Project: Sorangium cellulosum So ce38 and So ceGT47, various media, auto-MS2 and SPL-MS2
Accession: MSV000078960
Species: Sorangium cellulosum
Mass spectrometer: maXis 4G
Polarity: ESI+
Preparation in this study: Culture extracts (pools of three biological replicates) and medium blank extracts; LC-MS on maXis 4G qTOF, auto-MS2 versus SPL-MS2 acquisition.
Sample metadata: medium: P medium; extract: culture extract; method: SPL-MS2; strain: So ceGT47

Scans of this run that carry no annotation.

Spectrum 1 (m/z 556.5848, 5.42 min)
171.115; 9%
183.151; 6%
189.125; 6%
199.108; 29%
199.181; 15%
211.141; 7%
213.123; 5%
215.139; 6%
228.136; 5%
233.150; 34%
234.152; 10%
244.124; 6%
280.164; 7%
312.192; 10%
330.202; 100%
331.205; 28%
332.206; 10%
370.209; 5%
391.746; 6%
405.727; 7%
410.247; 5%
412.212; 7%
443.282; 6%
455.200; 6%
456.197; 5%
512.306; 6%
530.793; 6%
531.297; 7%

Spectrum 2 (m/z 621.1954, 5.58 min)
185.166; 10%
203.140; 13%
213.160; 14%
244.127; 8%
245.128; 11%
246.146; 8%
263.102; 15%
277.117; 11%
280.172; 8%
300.144; 8%
300.191; 8%
302.149; 16%
325.223; 14%
331.232; 20%
403.203; 8%
431.193; 25%
432.195; 9%
438.308; 9%
456.276; 14%
461.266; 10%
461.759; 9%
470.268; 25%
470.771; 14%
471.271; 8%
471.288; 13%
471.781; 11%
474.233; 10%
502.229; 32%
503.230; 17%
514.791; 100%
515.293; 67%
515.794; 27%
527.354; 18%
587.338; 8%
598.392; 13%
599.280; 21%

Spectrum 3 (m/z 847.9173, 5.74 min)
205.096; 25%
272.161; 21%
275.135; 14%
283.142; 13%
318.181; 36%
322.140; 19%
323.141; 14%
363.165; 14%
395.088; 13%
401.216; 12%
419.229; 27%
420.230; 19%
448.259; 12%
464.214; 12%
471.254; 17%
476.249; 17%
507.262; 15%
526.227; 11%
573.333; 18%
577.192; 14%
611.318; 25%
622.310; 14%
630.354; 28%
639.312; 33%
656.329; 12%
688.826; 18%
689.327; 17%
745.380; 45%
746.385; 20%
768.374; 13%
786.380; 12%
802.895; 16%
838.410; 21%
838.911; 22%
839.406; 11%
847.916; 100%

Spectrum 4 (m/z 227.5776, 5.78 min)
154.160; 30%
155.162; 3%
168.139; 4%
170.107; 1%
171.113; 4%
181.172; 1%
182.154; 3%
184.121; 10%
185.127; 2%
199.181; 100%
200.185; 12%
201.189; 1%

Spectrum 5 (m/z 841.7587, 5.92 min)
226.155; 4%
254.151; 11%
311.173; 4%
365.212; 3%
369.166; 3%
372.201; 9%
373.205; 3%
400.198; 6%
410.240; 3%
424.257; 3%
425.254; 2%
441.260; 2%
442.266; 100%
443.270; 27%
444.269; 7%
454.252; 2%
455.247; 2%
467.262; 2%
469.252; 3%
497.252; 5%
498.251; 3%
506.262; 3%
526.277; 3%
554.267; 6%
625.343; 6%
626.348; 5%
628.347; 4%
635.335; 2%
653.340; 16%
654.337; 12%
710.332; 3%
710.360; 4%
719.342; 2%
722.379; 5%
823.439; 4%
839.420; 3%

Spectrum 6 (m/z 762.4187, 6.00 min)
213.123; 6%
227.176; 45%
228.179; 17%
229.153; 7%
258.146; 100%
259.149; 7%
283.139; 6%
300.137; 5%
310.166; 6%
313.194; 6%
318.178; 7%
326.205; 12%
329.221; 11%
358.207; 6%
371.210; 7%
374.244; 73%
375.247; 26%
385.749; 6%
389.186; 31%
390.189; 10%
391.183; 6%
392.202; 6%
410.278; 5%
429.284; 16%
477.288; 14%
486.242; 5%
486.276; 5%
505.285; 21%
506.287; 7%
536.254; 6%
537.258; 7%
602.330; 6%
673.367; 7%
692.081; 7%
760.445; 5%
762.420; 21%

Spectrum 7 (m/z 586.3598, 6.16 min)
199.181; 12%
201.107; 25%
211.144; 9%
217.137; 5%
227.176; 10%
229.101; 34%
245.129; 6%
263.142; 29%
324.233; 5%
342.186; 5%
360.163; 6%
360.195; 100%
361.200; 18%
376.223; 6%
377.222; 5%
391.174; 5%
397.254; 7%
473.274; 9%

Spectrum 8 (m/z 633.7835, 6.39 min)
171.114; 7%
172.118; 2%
185.129; 3%
197.129; 3%
199.182; 5%
200.185; 2%
214.156; 3%
227.175; 12%
242.150; 100%
243.153; 16%
244.156; 2%
253.191; 2%
279.171; 15%
280.174; 2%
284.197; 7%
298.213; 3%
310.212; 8%
311.214; 2%
327.239; 58%
328.242; 12%
329.245; 2%
355.234; 75%
356.237; 15%
357.238; 4%
389.219; 2%
392.254; 4%
393.259; 2%
395.303; 2%
396.304; 2%
397.279; 2%
423.296; 5%
440.323; 20%
441.326; 5%
468.317; 20%
469.321; 5%
502.301; 3%

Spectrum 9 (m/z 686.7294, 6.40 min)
201.124; 34%
227.139; 13%
227.176; 8%
240.134; 7%
242.150; 42%
243.155; 8%
245.185; 14%
258.146; 35%
270.109; 9%
296.199; 18%
301.190; 14%
311.172; 33%
311.219; 8%
314.210; 8%
327.239; 32%
329.183; 87%
330.186; 11%
355.235; 42%
356.239; 19%
371.228; 20%
397.244; 12%
414.270; 42%
415.272; 12%
424.255; 33%
425.263; 11%
442.266; 100%
443.270; 20%
468.317; 12%
473.276; 11%
486.327; 10%
510.329; 10%
527.355; 33%
537.337; 17%
555.346; 43%
556.354; 24%
573.363; 16%

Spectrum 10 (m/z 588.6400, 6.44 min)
199.182; 6%
211.144; 10%
217.135; 42%
218.139; 7%
227.176; 4%
228.180; 4%
229.157; 3%
245.129; 50%
246.131; 9%
251.959; 4%
265.154; 34%
324.229; 4%
326.208; 3%
362.208; 100%
363.210; 32%
364.212; 4%
458.239; 3%
475.288; 5%
476.298; 3%
528.246; 4%
561.316; 3%
562.335; 3%
573.343; 4%

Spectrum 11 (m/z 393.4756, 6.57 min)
151.149; 6%
165.166; 8%
169.163; 6%
207.211; 43%
208.214; 8%
225.222; 100%
226.225; 20%
243.231; 11%
304.231; 5%

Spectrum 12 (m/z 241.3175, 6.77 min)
154.160; 10%
168.175; 62%
169.178; 8%
182.155; 14%
184.120; 8%
185.128; 17%
196.170; 17%
213.196; 100%
214.201; 19%

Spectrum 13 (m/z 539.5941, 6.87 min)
166.087; 10%
199.180; 45%
200.184; 5%
227.176; 64%
228.179; 11%
233.165; 30%
234.168; 3%
261.158; 23%
267.148; 5%
313.154; 100%
314.157; 24%
315.160; 4%
329.221; 3%
372.232; 3%
374.245; 4%
383.288; 5%
426.239; 5%
427.243; 3%
537.294; 6%

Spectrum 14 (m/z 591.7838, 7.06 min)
195.112; 3%
213.122; 3%
219.113; 20%
220.114; 8%
229.155; 36%
230.158; 7%
236.140; 78%
237.142; 14%
264.134; 19%
265.136; 7%
308.197; 3%
326.208; 100%
327.211; 48%
328.209; 4%
506.272; 3%

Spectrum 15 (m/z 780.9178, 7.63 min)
171.115; 5%
227.176; 6%
233.166; 15%
242.150; 82%
243.153; 13%
253.190; 4%
261.159; 21%
262.162; 8%
284.198; 8%
298.213; 6%
310.212; 10%
313.154; 17%
314.159; 7%
327.239; 56%
328.242; 9%
355.234; 100%
356.236; 25%
374.245; 5%
389.219; 13%
423.296; 9%
426.237; 15%
440.322; 32%
441.325; 10%
457.280; 6%
468.318; 43%
469.321; 13%
474.307; 8%
475.309; 5%
502.301; 34%
503.304; 7%
504.309; 6%
570.367; 7%
587.390; 15%
588.392; 6%
615.385; 30%
616.388; 7%

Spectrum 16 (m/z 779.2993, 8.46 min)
188.055; 4%
232.082; 8%
236.111; 100%
237.113; 26%
238.108; 4%
265.136; 5%
293.097; 86%
293.132; 83%
294.101; 10%
294.136; 17%
295.130; 7%
311.109; 16%
312.118; 6%
332.108; 4%
355.196; 4%
380.162; 14%
398.174; 15%
440.247; 7%
487.183; 3%
506.194; 6%
567.213; 32%
568.215; 10%
569.206; 5%
585.221; 41%
586.223; 16%
587.225; 4%
603.230; 5%

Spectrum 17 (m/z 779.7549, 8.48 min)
188.057; 13%
236.111; 87%
237.114; 13%
238.108; 5%
275.086; 8%
293.098; 73%
293.132; 100%
294.102; 16%
294.135; 22%
295.102; 4%
295.133; 4%
295.224; 3%
311.109; 19%
332.109; 3%
380.163; 18%
381.169; 5%
398.174; 11%
399.174; 6%
487.176; 3%
506.196; 10%
507.199; 5%
508.262; 3%
524.206; 5%
567.210; 26%
568.212; 12%
569.213; 5%
585.220; 38%
586.224; 17%
587.221; 4%
603.234; 5%
622.344; 3%
726.398; 3%
738.159; 3%
743.402; 4%
754.414; 4%
760.808; 4%

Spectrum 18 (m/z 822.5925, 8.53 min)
188.056; 12%
232.082; 6%
236.111; 72%
237.114; 12%
238.107; 6%
275.087; 6%
293.098; 100%
293.131; 92%
294.102; 17%
294.134; 18%
295.102; 3%
295.130; 8%
311.108; 21%
332.109; 5%
339.226; 3%
380.162; 11%
381.164; 5%
383.112; 3%
398.173; 10%
399.173; 3%
506.198; 8%
512.170; 6%
530.182; 4%
549.205; 4%
550.208; 3%
567.211; 33%
568.214; 16%
569.212; 6%
585.222; 81%
586.225; 25%
587.228; 6%
603.233; 7%
604.239; 6%
622.348; 4%
680.368; 3%
748.942; 4%

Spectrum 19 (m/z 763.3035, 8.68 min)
216.089; 5%
236.111; 71%
237.112; 11%
274.807; 6%
277.103; 50%
278.109; 9%
293.132; 100%
294.135; 16%
295.112; 6%
295.131; 6%
333.178; 6%
364.167; 10%
365.170; 7%
382.182; 15%
383.187; 12%
508.211; 8%
509.017; 9%
509.214; 6%
536.237; 6%
553.246; 5%
569.226; 42%
570.228; 10%
590.331; 7%
633.915; 6%
636.164; 8%
691.404; 6%
696.977; 6%
701.862; 7%
708.242; 6%
722.379; 6%
732.151; 6%
734.218; 6%
754.141; 5%
760.431; 8%
760.747; 6%

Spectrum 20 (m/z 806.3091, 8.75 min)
188.057; 5%
216.087; 3%
220.081; 3%
231.096; 2%
234.101; 2%
236.111; 86%
237.084; 2%
237.114; 10%
238.110; 5%
249.107; 2%
267.237; 2%
277.103; 69%
278.107; 6%
279.108; 4%
293.132; 100%
294.136; 24%
295.117; 6%
296.119; 2%
297.126; 7%
364.168; 9%
382.178; 18%
383.183; 6%
384.172; 2%
490.204; 2%
496.178; 2%
508.211; 10%
509.210; 3%
514.186; 4%
526.222; 3%
551.217; 6%
569.227; 74%
570.229; 20%
571.228; 6%
587.238; 4%
588.242; 2%
788.298; 2%

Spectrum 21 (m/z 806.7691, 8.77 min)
188.056; 3%
216.087; 5%
220.080; 2%
222.097; 2%
236.111; 54%
237.114; 10%
238.109; 2%
241.080; 2%
254.122; 2%
259.092; 2%
265.137; 3%
277.103; 51%
278.106; 8%
279.109; 3%
293.133; 100%
294.134; 15%
295.115; 10%
296.118; 2%
297.125; 6%
364.167; 8%
365.171; 4%
382.179; 15%
383.181; 4%
400.066; 2%
508.209; 12%
509.215; 2%
514.186; 3%
526.225; 3%
551.219; 2%
569.227; 59%
570.231; 18%
571.229; 7%
587.236; 5%
655.365; 2%
763.302; 3%
802.443; 3%

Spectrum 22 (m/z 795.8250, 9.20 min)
236.111; 80%
237.114; 12%
238.108; 3%
254.121; 2%
265.137; 1%
293.133; 100%
294.135; 17%
295.130; 4%
380.164; 18%
381.166; 4%
382.163; 1%
398.175; 22%
399.177; 6%
400.175; 1%

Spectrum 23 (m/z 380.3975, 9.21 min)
236.111; 100%
237.114; 22%
238.106; 5%
293.132; 92%
294.134; 16%
295.131; 7%

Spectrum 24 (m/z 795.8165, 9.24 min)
236.111; 78%
237.114; 11%
238.108; 3%
254.122; 2%
265.136; 2%
293.132; 100%
294.135; 18%
295.129; 4%
380.163; 19%
381.166; 4%
382.163; 1%
398.175; 29%
399.177; 7%
400.175; 1%

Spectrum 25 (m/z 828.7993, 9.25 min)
236.111; 81%
237.116; 9%
238.105; 7%
250.124; 2%
254.124; 4%
293.096; 2%
293.132; 100%
293.184; 2%
294.136; 24%
295.129; 8%
307.149; 2%
380.163; 24%
381.167; 5%
382.162; 2%
398.174; 33%
399.177; 6%
400.175; 2%
599.240; 2%

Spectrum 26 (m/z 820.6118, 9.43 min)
189.058; 5%
216.088; 13%
250.126; 72%
251.131; 6%
252.127; 6%
277.103; 62%
277.257; 5%
278.104; 10%
295.114; 8%
307.148; 100%
308.153; 23%
346.673; 5%
353.231; 5%
378.184; 13%
379.183; 5%
396.195; 19%
397.195; 6%
522.227; 10%
551.293; 6%
565.233; 8%
583.242; 70%
584.246; 24%
585.240; 12%
585.310; 7%
600.347; 5%
601.255; 7%
658.378; 5%
659.367; 5%
674.378; 5%
674.553; 5%
702.899; 6%
736.401; 5%
737.396; 5%
772.753; 5%
803.708; 5%
808.455; 5%

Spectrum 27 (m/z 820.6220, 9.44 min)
195.245; 6%
206.063; 8%
250.126; 60%
251.130; 17%
277.103; 58%
278.105; 11%
295.112; 11%
307.147; 100%
308.150; 20%
309.147; 18%
378.187; 9%
396.194; 21%
397.199; 8%
416.302; 7%
522.223; 18%
565.226; 8%
583.242; 90%
584.244; 38%
585.246; 10%
590.639; 5%
601.253; 8%
612.229; 6%
647.097; 6%
660.039; 7%
667.766; 6%
677.607; 7%
687.648; 7%
733.833; 6%
739.430; 6%
749.434; 5%
756.419; 8%
762.435; 7%
779.498; 7%
789.430; 8%
797.428; 6%
817.963; 5%

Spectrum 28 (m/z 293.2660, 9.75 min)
236.110; 100%
237.113; 18%
265.137; 6%

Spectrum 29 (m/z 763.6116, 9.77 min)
236.111; 100%
237.114; 15%
238.107; 4%
254.121; 6%
265.136; 2%
293.132; 84%
294.135; 17%
295.130; 5%
296.130; 1%
364.167; 2%
382.180; 29%
383.182; 7%
384.178; 2%

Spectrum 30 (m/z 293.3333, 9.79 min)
222.078; 2%
236.111; 100%
237.113; 14%
238.115; 4%
265.139; 10%

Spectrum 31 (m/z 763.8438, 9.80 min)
236.111; 88%
237.114; 14%
238.107; 6%
254.120; 5%
255.124; 1%
265.137; 2%
293.132; 100%
294.135; 18%
295.129; 5%
296.131; 1%
364.170; 1%
382.179; 29%
383.183; 8%
384.175; 2%

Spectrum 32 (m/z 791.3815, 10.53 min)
155.069; 9%
191.093; 4%
241.107; 4%
249.933; 4%
250.126; 77%
251.129; 15%
252.119; 10%
259.119; 6%
268.136; 5%
307.148; 100%
308.153; 28%
309.144; 7%
345.152; 8%
396.195; 48%
397.195; 11%
398.192; 5%
450.104; 4%

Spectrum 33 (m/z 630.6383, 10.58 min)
189.127; 9%
222.132; 7%
250.126; 100%
251.130; 28%
252.121; 10%
266.120; 17%
268.138; 15%
269.896; 8%
278.119; 25%
280.122; 9%
309.183; 17%
316.285; 20%
358.179; 8%
373.206; 8%
396.195; 16%
400.195; 8%
418.202; 11%
426.214; 8%
442.204; 25%
454.203; 8%
460.214; 45%
461.218; 20%
462.211; 10%
471.283; 9%
523.278; 8%
558.299; 13%
567.321; 9%
576.312; 8%
577.318; 14%
579.315; 8%
594.324; 30%
595.330; 11%
604.311; 8%
612.335; 82%
613.337; 13%
614.335; 11%

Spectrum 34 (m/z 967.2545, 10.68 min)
224.129; 2%
287.165; 2%
332.222; 2%
342.206; 1%
350.233; 2%
360.217; 4%
368.294; 2%
378.228; 3%
394.310; 2%
420.289; 2%
421.275; 1%
438.301; 11%
439.301; 4%
456.312; 57%
457.314; 17%
458.317; 3%
474.323; 100%
475.325; 29%
476.327; 5%

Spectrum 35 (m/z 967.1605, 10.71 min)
224.129; 1%
287.165; 2%
332.222; 2%
350.232; 1%
360.217; 3%
368.295; 2%
378.227; 3%
394.309; 2%
420.289; 2%
438.300; 13%
439.300; 4%
440.291; 1%
456.312; 55%
457.314; 18%
458.317; 3%
474.323; 100%
475.325; 28%
476.327; 5%

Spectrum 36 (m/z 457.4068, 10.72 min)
157.101; 24%
171.119; 26%
191.107; 25%
201.127; 33%
209.133; 40%
225.162; 24%
231.174; 25%
235.149; 41%
238.170; 35%
247.133; 26%
253.195; 25%
263.179; 33%
269.150; 25%
287.162; 33%
287.190; 24%
288.163; 29%
293.159; 28%
299.163; 33%
304.194; 31%
308.189; 27%
327.197; 45%
332.222; 24%
333.229; 27%
335.202; 37%
341.212; 39%
360.220; 42%
381.237; 31%
438.299; 100%
439.284; 64%
440.286; 26%

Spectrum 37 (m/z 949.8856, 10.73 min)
153.128; 5%
183.139; 4%
205.159; 6%
211.170; 4%
224.127; 6%
227.178; 5%
231.137; 5%
235.131; 4%
247.131; 4%
267.178; 4%
287.167; 4%
315.193; 4%
332.224; 4%
342.205; 4%
360.216; 8%
369.302; 3%
378.224; 7%
379.226; 4%
394.310; 7%
395.317; 4%
413.208; 6%
420.288; 6%
421.274; 5%
438.299; 21%
439.286; 12%
440.299; 4%
456.309; 70%
457.314; 25%
458.314; 5%
474.320; 100%
475.323; 42%
476.324; 13%
914.577; 4%
931.594; 6%

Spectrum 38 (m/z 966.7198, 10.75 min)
224.129; 2%
287.165; 1%
332.221; 3%
342.204; 1%
350.233; 2%
360.216; 3%
368.295; 4%
378.227; 4%
379.228; 1%
394.309; 2%
420.289; 3%
438.300; 12%
439.301; 5%
456.311; 56%
457.314; 19%
458.316; 4%
474.322; 100%
475.325; 27%
476.327; 6%
964.613; 2%

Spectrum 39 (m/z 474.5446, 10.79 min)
159.117; 13%
173.132; 20%
183.117; 15%
185.133; 13%
195.116; 20%
197.133; 22%
200.154; 11%
206.118; 10%
209.132; 19%
211.148; 19%
213.163; 15%
215.144; 10%
223.150; 17%
224.128; 14%
227.180; 13%
235.146; 12%
239.179; 18%
241.200; 10%
255.175; 11%
269.154; 14%
287.164; 19%
298.216; 12%
304.189; 12%
332.221; 48%
339.195; 14%
342.206; 14%
360.219; 41%
361.217; 11%
368.293; 28%
371.218; 16%
378.222; 13%
394.310; 26%
438.299; 60%
439.299; 17%
456.310; 100%
457.313; 25%

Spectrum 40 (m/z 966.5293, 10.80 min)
185.134; 1%
211.168; 1%
215.145; 1%
215.181; 1%
217.160; 1%
224.127; 1%
262.142; 2%
287.165; 4%
299.239; 1%
308.186; 2%
315.198; 1%
323.191; 1%
324.196; 1%
329.253; 1%
332.222; 3%
333.227; 1%
350.230; 2%
360.217; 4%
361.220; 1%
368.294; 2%
369.295; 1%
378.226; 3%
379.229; 1%
394.309; 3%
420.285; 3%
421.276; 1%
422.278; 1%
438.300; 15%
439.287; 6%
440.288; 3%
456.310; 52%
457.314; 15%
458.316; 4%
474.321; 100%
475.324; 30%
476.327; 6%
